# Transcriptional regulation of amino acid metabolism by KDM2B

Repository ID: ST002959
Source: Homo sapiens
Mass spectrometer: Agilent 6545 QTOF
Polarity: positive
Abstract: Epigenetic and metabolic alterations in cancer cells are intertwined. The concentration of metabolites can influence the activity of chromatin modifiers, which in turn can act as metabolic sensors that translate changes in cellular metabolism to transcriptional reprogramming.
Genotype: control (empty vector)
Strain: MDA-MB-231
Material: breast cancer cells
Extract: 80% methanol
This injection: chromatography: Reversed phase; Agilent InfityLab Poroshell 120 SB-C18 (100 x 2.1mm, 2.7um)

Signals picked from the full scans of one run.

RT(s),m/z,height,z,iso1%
132,367.1332,4.8e5,1,16
132,277.0848,2.9e5,-,-
132,90.9479,2.2e5,-,-
132,366.0397,2.0e5,-,-
132,335.0952,1.8e5,-,-
132,149.0119,1.7e5,-,-
133,102.1279,8.8e5,-,-
133,220.0810,5.7e5,-,-
133,194.1169,4.0e5,-,-
133,85.0288,2.7e5,-,-
134,371.1440,7.2e5,1,15
134,185.1640,4.4e5,-,-
134,132.1017,2.9e5,-,-
134,269.1597,2.8e5,-,-
134,89.0713,2.5e5,-,-
134,111.0441,2.0e5,-,-
135,266.0326,3.6e5,1,14
135,342.0716,2.7e5,-,-
135,689.0742,2.7e5,1,28
135,648.1499,1.5e5,-,-
136,327.0792,8.3e5,1,12
136,282.0053,4.9e5,-,-
136,313.0236,4.6e5,-,-
136,462.0715,3.9e5,1,42
136,107.0490,3.7e5,-,-
136,226.0445,3.6e5,-,-
136,241.1538,2.9e5,-,-
136,222.0786,2.9e5,-,-
136,109.0648,2.7e5,-,-
136,221.0917,2.5e5,-,-
136,586.1530,2.1e5,-,-
136,375.2225,2.0e5,-,-
136,279.0997,1.8e5,-,-
136,284.0056,1.8e5,-,-
136,597.1397,1.5e5,-,-
136,121.0646,9.5e5,-,-
136,208.0631,6.1e5,-,-
136,220.0362,4.8e5,-,-
136,227.1379,3.8e5,-,-
136,361.1382,2.0e5,-,-
137,262.0372,4.1e5,1,16
137,477.1460,3.5e5,1,24
138,383.1122,1.1e6,1,12
138,318.0539,2.8e5,-,-
138,189.1228,2.7e5,-,-
138,158.0959,1.8e5,-,-
138,407.1098,8.6e5,1,15
138,247.1281,4.1e5,-,-
138,199.1799,2.6e5,-,-
138,170.5668,1.8e5,-,-
138,326.1224,1.6e5,-,-
139,117.1021,5.9e5,-,-
139,366.1317,4.3e5,1,20
140,133.0791,1.1e6,-,-
140,352.1162,3.8e5,-,-
140,260.1599,3.5e5,-,-
140,775.2095,2.9e5,1,26
140,143.1063,1.5e5,-,-
141,405.1421,3.5e5,1,23
141,246.1439,2.1e5,-,-
142,154.0471,1.2e6,-,-
142,177.1229,9.7e5,1,8
142,114.0550,7.2e5,-,-
142,360.0822,3.2e5,1,13
143,156.1379,1.5e6,-,-
143,86.0605,4.1e5,-,-
143,259.0916,2.7e5,-,-
143,158.0808,3.1e5,-,-
145,120.9808,4.2e5,-,-
145,437.1324,3.1e5,1,15
145,190.9994,1.5e5,-,-
146,233.1127,3.1e5,-,-
147,362.1012,3.2e5,-,-
147,162.9684,2.2e5,-,-
148,90.9480,2.5e5,-,-
148,123.0552,1.6e6,-,-
148,219.1334,3.7e5,-,-
148,238.0736,2.6e5,-,-
149,247.1282,8.2e5,-,-
149,260.1599,5.4e5,-,-
149,173.0283,3.5e5,-,-
149,149.0119,2.0e5,-,-
149,113.0598,1.8e5,-,-
149,95.0858,1.6e5,-,-
150,237.0862,2.7e5,-,-
150,394.0906,2.0e5,-,-
150,177.1593,1.9e5,-,-
151,413.4167,1.5e6,-,-
151,323.0896,8.9e5,1,10
151,102.0552,7.2e5,-,-
151,232.0259,4.0e5,-,-
151,305.1696,2.7e5,-,-
151,216.0536,2.3e5,-,-
151,269.2832,2.0e5,1,25
151,108.0445,1.7e5,-,-
151,311.1232,6.9e5,1,21
151,128.0705,4.0e5,-,-
151,177.0420,2.8e5,-,-
151,277.0239,2.6e5,-,-
151,508.1707,2.4e5,-,-
